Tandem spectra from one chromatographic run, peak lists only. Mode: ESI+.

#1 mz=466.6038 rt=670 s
mz, RA
463.782, 100
226.954, 90
464.275, 53
463.302, 42
464.316, 42
383.160, 31
158.960, 29
220.217, 29
265.963, 28
330.259, 27
200.795, 26
451.371, 26
425.303, 24
425.471, 24

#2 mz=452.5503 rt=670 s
mz, RA
450.302, 100
382.284, 77
235.099, 75
317.840, 73
226.948, 72
387.136, 70
389.183, 69
228.263, 64
181.934, 62
184.888, 61
409.375, 61
419.255, 59
441.912, 59
340.346, 58

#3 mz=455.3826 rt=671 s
mz, RA
453.483, 100
452.479, 94
453.217, 27
291.236, 21
453.295, 21
260.787, 21
449.824, 20
226.956, 19
306.894, 19
214.247, 18
419.234, 18
452.305, 18
116.047, 18
221.118, 17

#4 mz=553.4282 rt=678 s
mz, RA
497.277, 100
498.284, 45
508.544, 30
551.350, 24
499.281, 18
509.547, 16
550.641, 15
551.821, 12
441.212, 10
442.221, 8
257.264, 7
479.272, 7
167.107, 6
550.619, 6

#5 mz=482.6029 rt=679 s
mz, RA
480.550, 100
254.281, 19
464.520, 10
441.300, 9
255.291, 8
258.274, 6
242.283, 6
442.302, 5
286.304, 5
240.268, 4
388.297, 4

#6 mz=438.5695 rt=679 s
mz, RA
214.255, 100
365.322, 62
242.217, 55
368.723, 54
184.888, 53
371.163, 51
135.117, 49
149.023, 49
197.960, 46
354.183, 43
436.258, 41
242.287, 40
422.248, 40

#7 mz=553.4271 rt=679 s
mz, RA
497.280, 100
498.282, 31
508.546, 18
551.357, 12
509.547, 8
550.626, 8
441.218, 7
551.626, 7

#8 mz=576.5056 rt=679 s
mz, RA
520.355, 100
475.296, 94
363.172, 74
521.356, 48
364.175, 30
251.045, 29
307.108, 25
476.302, 23
419.236, 21
522.361, 18
371.159, 12
280.904, 11
122.097, 11
574.379, 11

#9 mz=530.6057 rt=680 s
mz, RA
226.951, 100
528.558, 42
158.960, 29
227.948, 26
527.295, 22
294.100, 18
496.309, 17
277.174, 16
90.977, 15
305.165, 15
185.108, 14
256.081, 14
431.359, 14
363.156, 13

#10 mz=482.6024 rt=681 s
mz, RA
480.552, 100
254.286, 11
465.524, 8
441.299, 7
240.266, 7
464.520, 6
226.249, 5
256.295, 4
258.278, 4

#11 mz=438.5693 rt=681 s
mz, RA
214.252, 100
371.167, 76
361.896, 46
420.272, 42
369.240, 41
435.303, 41
186.220, 40
166.042, 39
217.932, 37
245.057, 37
270.319, 37
301.173, 37
436.342, 37
243.279, 36

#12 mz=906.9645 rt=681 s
mz, RA
226.951, 100
362.925, 27
430.910, 25
566.888, 24
158.963, 20
634.890, 20
702.867, 19
770.856, 15
294.946, 14
904.578, 14
903.560, 13
635.884, 13
589.039, 13
498.903, 12

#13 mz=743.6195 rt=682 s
mz, RA
158.962, 100
469.922, 87
430.911, 82
545.380, 64
605.903, 59
431.922, 47
392.379, 43
544.618, 40
336.931, 40
308.966, 39
552.032, 37
741.488, 36
216.919, 35
265.966, 35

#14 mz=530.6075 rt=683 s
mz, RA
226.949, 100
528.540, 24
362.923, 20
158.963, 19
455.315, 17
527.270, 16
363.202, 14
496.313, 13
226.175, 13
254.139, 13
215.123, 12
177.111, 11
164.920, 10
326.884, 10

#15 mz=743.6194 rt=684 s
mz, RA
226.952, 100
265.959, 64
362.924, 61
268.936, 43
491.329, 40
197.974, 38
279.814, 38
725.524, 38
641.383, 37
158.962, 36
336.926, 36
522.193, 36
440.086, 35
440.947, 35

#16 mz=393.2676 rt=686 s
mz, RA
158.962, 100
135.124, 77
391.390, 65
120.989, 64
226.945, 60
257.836, 57
288.232, 57
261.006, 56
391.184, 53
327.182, 52
327.233, 51
178.986, 45

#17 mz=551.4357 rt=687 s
mz, RA
508.546, 100
509.548, 43
254.285, 15
506.527, 9
482.261, 8
548.617, 8
481.261, 8
551.436, 8
125.106, 7
547.840, 7
333.196, 7
228.862, 7
298.344, 6
327.341, 6

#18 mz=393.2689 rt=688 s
mz, RA
158.964, 100
226.950, 52
326.068, 33
350.810, 30
188.981, 29
322.288, 29
147.112, 28
334.244, 25
90.893, 25
370.108, 25
370.828, 25
391.260, 24

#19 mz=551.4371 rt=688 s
mz, RA
508.544, 100
509.551, 31
481.258, 13
510.539, 11
226.951, 10
256.258, 10
548.573, 9
190.975, 8
140.075, 8
282.321, 8
501.425, 8
485.300, 7
329.267, 7
242.295, 7

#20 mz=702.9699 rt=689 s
mz, RA
430.916, 100
226.950, 80
158.963, 57
362.928, 27
498.898, 26
566.887, 23
701.206, 21
701.389, 16
568.884, 14
699.557, 13
669.466, 11
265.960, 10
294.933, 10
431.915, 9

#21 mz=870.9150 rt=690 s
mz, RA
226.951, 100
362.924, 27
566.896, 17
365.137, 17
227.960, 12
430.915, 12
378.896, 11
423.177, 10
556.769, 10
386.011, 10
420.312, 9
227.203, 9
441.289, 9
634.924, 9

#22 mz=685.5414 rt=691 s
mz, RA
683.430, 100
226.950, 20
362.929, 17
430.910, 13
432.082, 12
683.227, 11
158.971, 10
226.978, 10
354.891, 10
525.819, 10
225.075, 10
265.958, 10
428.758, 9
511.924, 9

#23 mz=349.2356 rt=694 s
mz, RA
347.246, 100
282.971, 83
334.199, 80
347.138, 73
305.198, 58

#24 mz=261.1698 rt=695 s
mz, RA
230.865, 100
220.098, 92
219.146, 88
174.988, 86
245.115, 86
87.953, 78
188.978, 78
219.747, 76
227.118, 76
259.083, 76
259.124, 72
259.148, 52

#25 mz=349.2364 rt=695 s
mz, RA
347.252, 100
347.161, 88
347.200, 60
127.157, 51
170.154, 45
292.062, 39
291.195, 37

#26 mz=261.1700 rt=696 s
mz, RA
190.972, 100
79.910, 96
259.029, 92
203.100, 82
259.108, 82

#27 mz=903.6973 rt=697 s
mz, RA
226.951, 100
566.892, 23
430.918, 22
702.868, 20
482.536, 15
524.824, 14
158.962, 14
494.559, 13
869.846, 13
437.181, 12
625.266, 11
575.261, 11
823.644, 11
294.937, 10

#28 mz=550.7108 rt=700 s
mz, RA
508.672, 100
509.672, 27
227.008, 12
548.512, 7
281.968, 7
207.151, 6
266.037, 6
411.728, 6
531.818, 6
359.301, 6
362.212, 6
547.580, 6
284.351, 6
482.421, 6

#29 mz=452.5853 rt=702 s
mz, RA
226.996, 100
320.944, 86
364.786, 86
406.909, 73
97.125, 71
159.004, 71
187.088, 71
216.985, 71
286.341, 71
232.104, 69
318.950, 68
225.123, 66
352.910, 63
367.254, 63

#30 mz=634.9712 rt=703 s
mz, RA
227.063, 100
363.107, 74
159.042, 44
431.132, 43
499.152, 24
365.106, 12
364.098, 11
433.132, 11
631.772, 11
569.581, 10
126.167, 9
108.132, 9
228.067, 9
620.603, 9

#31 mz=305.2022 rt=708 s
mz, RA
305.201, 100
303.150, 89
154.086, 71
170.091, 60
185.148, 52
303.040, 49
303.123, 49

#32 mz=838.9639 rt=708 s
mz, RA
226.949, 100
430.913, 31
702.862, 29
362.928, 15
566.884, 14
634.872, 14
227.954, 13
498.912, 10
158.962, 9
703.878, 9
383.141, 8
632.932, 8
770.825, 8
221.918, 7

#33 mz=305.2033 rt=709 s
mz, RA
303.134, 100
305.205, 66
247.129, 65
303.105, 64
235.134, 63
147.117, 51
184.164, 47
233.123, 46
190.014, 44
254.126, 43
283.149, 43
262.216, 39
236.906, 38
191.145, 37

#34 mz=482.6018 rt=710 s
mz, RA
480.549, 100
254.281, 21
441.296, 11
464.511, 10
216.916, 7
282.311, 6
442.291, 6
256.253, 6
324.370, 5
349.000, 5
150.018, 5
226.962, 5
438.872, 5
336.098, 5

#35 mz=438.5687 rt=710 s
mz, RA
371.164, 100
228.230, 84
396.243, 82
226.942, 80
412.656, 70
301.166, 69
305.175, 69
337.124, 66
375.271, 64
158.019, 62
243.305, 61
372.157, 61
242.273, 59
437.025, 43

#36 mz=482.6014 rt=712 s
mz, RA
480.547, 100
254.281, 25
464.526, 20
441.290, 10
255.286, 8
402.431, 7
230.244, 7
227.255, 6
282.315, 6
258.274, 6
324.055, 6
226.253, 6
259.103, 6
413.274, 6

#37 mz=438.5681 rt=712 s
mz, RA
436.207, 100
210.074, 71
158.961, 61
188.049, 60
406.209, 60
255.174, 57
253.869, 56
109.097, 48
297.749, 48
337.102, 48
408.269, 48
186.220, 46
112.853, 45
395.376, 44

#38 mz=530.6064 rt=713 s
mz, RA
227.006, 100
363.261, 24
528.629, 17
455.896, 16
159.003, 16
528.685, 15
327.083, 14
496.439, 13
527.414, 13
236.187, 13
168.112, 13
396.951, 13
285.135, 11
112.071, 11

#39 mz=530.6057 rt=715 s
mz, RA
227.006, 100
159.002, 36
528.680, 25
431.014, 23
122.131, 16
497.447, 16
363.007, 15
365.655, 15
527.415, 15
527.554, 14
528.547, 14
260.922, 13
251.183, 13
352.676, 13

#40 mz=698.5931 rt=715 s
mz, RA
227.005, 100
159.000, 32
567.016, 27
431.014, 27
635.036, 18
695.635, 15
499.017, 15
363.011, 15
147.155, 10
446.998, 10
134.132, 10
295.017, 10
173.114, 9
343.342, 9

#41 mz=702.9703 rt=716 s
mz, RA
430.912, 100
226.950, 86
362.924, 49
158.964, 32
566.891, 25
634.881, 16
498.900, 16
698.981, 15
568.892, 13
363.935, 13
294.935, 11
699.484, 11
701.404, 11
669.966, 9

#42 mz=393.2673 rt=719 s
mz, RA
158.964, 100
226.956, 64
350.999, 64
256.964, 47
390.237, 46
390.394, 46
353.809, 45
391.248, 45
391.169, 33

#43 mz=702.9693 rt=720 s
mz, RA
430.913, 100
226.951, 100
158.963, 58
362.924, 43
566.887, 31
698.980, 28
431.913, 25
634.868, 24
498.906, 24
567.910, 20
699.485, 17
701.395, 17
699.537, 14
469.905, 14

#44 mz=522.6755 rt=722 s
mz, RA
270.316, 100
520.582, 52
320.867, 34
520.652, 31
443.701, 27
254.152, 27
519.367, 23
464.510, 23
362.929, 23
519.817, 23
271.311, 22
388.859, 21
484.342, 20
445.174, 20

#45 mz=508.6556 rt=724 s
mz, RA
506.569, 100
371.169, 98
439.147, 62
226.947, 58
256.263, 58
268.296, 43
423.174, 42
426.377, 42
270.312, 41
375.905, 37
448.249, 37
293.095, 36
505.395, 35
304.898, 35

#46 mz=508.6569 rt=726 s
mz, RA
226.943, 100
371.160, 65
437.236, 61
256.260, 58
406.249, 50
238.957, 45
381.170, 45
506.523, 45
282.280, 45
469.324, 45
226.981, 41
175.953, 40
236.996, 40
441.269, 40

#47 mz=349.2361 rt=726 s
mz, RA
349.237, 100
291.149, 72
306.129, 71
347.245, 71
305.273, 62
286.744, 54
347.143, 50

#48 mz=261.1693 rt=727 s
mz, RA
259.070, 100
259.113, 96
188.983, 86
187.057, 84
178.986, 80
105.947, 78
242.151, 73
165.020, 69
185.942, 69
259.147, 69

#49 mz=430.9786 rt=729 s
mz, RA
227.006, 100
159.002, 30
429.414, 13
363.010, 8
161.012, 7
429.354, 6
429.278, 6
414.132, 4

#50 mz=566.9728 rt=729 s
mz, RA
227.006, 100
363.012, 41
159.001, 37
295.004, 21
431.016, 21
564.728, 15
228.011, 14
260.096, 7
508.735, 7
289.974, 7
433.038, 7
90.998, 6
521.728, 6
498.502, 6

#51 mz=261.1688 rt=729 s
mz, RA
200.920, 100
259.185, 100
259.134, 92
259.086, 86
136.119, 76

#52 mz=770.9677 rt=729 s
mz, RA
227.004, 100
159.000, 44
567.023, 41
499.021, 33
363.013, 31
635.032, 21
90.996, 11
766.819, 10
319.282, 9
431.016, 9
700.651, 8
417.119, 8
577.098, 8
108.109, 7

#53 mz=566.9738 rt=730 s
mz, RA
227.062, 100
363.107, 91
159.043, 57
431.129, 50
295.083, 31
296.090, 16
522.817, 15
520.828, 12
266.086, 12
364.106, 10
229.069, 10
426.370, 10
494.782, 10
184.989, 9

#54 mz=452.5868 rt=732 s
mz, RA
239.186, 100
338.254, 86
386.306, 84
113.154, 78
256.320, 76
370.908, 76
424.040, 74
371.250, 72
414.353, 71
385.281, 69
191.034, 60
317.978, 52

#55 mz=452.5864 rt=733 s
mz, RA
188.089, 100
257.170, 82
62.078, 76
181.995, 73
363.336, 73
157.038, 70
179.106, 67
354.899, 64
365.258, 64
231.132, 63
414.355, 63
410.358, 60
335.337, 57
450.395, 57

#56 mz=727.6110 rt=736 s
mz, RA
685.779, 100
686.785, 67
687.780, 11
227.062, 10
347.096, 10
431.122, 8
641.798, 6
667.862, 6
621.209, 6
708.734, 5
553.719, 5
201.052, 5
295.089, 5
597.841, 5

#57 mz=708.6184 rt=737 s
mz, RA
495.391, 100
663.621, 96
551.466, 50
496.394, 47
664.625, 40
552.465, 31
439.310, 28
607.545, 24
608.549, 19
227.005, 15
431.016, 11
383.241, 9
497.392, 9
440.314, 8

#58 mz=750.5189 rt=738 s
mz, RA
709.558, 100
711.561, 59
710.560, 48
712.563, 19
227.009, 6
693.521, 5
521.355, 4
685.607, 4

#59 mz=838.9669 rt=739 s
mz, RA
226.951, 100
566.891, 35
362.923, 28
702.859, 25
498.892, 18
173.077, 17
158.963, 17
634.883, 16
430.916, 16
294.930, 12
635.882, 10
567.900, 10
175.081, 9
550.510, 9

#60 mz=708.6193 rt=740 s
mz, RA
495.265, 100
663.454, 98
551.327, 58
664.456, 47
496.268, 33
439.203, 28
552.333, 21
607.389, 20
665.459, 11
608.394, 8
383.138, 5
440.205, 5
497.273, 4

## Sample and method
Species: Cyanobacteria
Acquired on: maXis
Preparation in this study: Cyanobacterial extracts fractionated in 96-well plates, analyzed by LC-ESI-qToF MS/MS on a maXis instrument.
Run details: method: LC-ESI-qToF MS/MS, maXis
Study: Cyanobacteria
Accession: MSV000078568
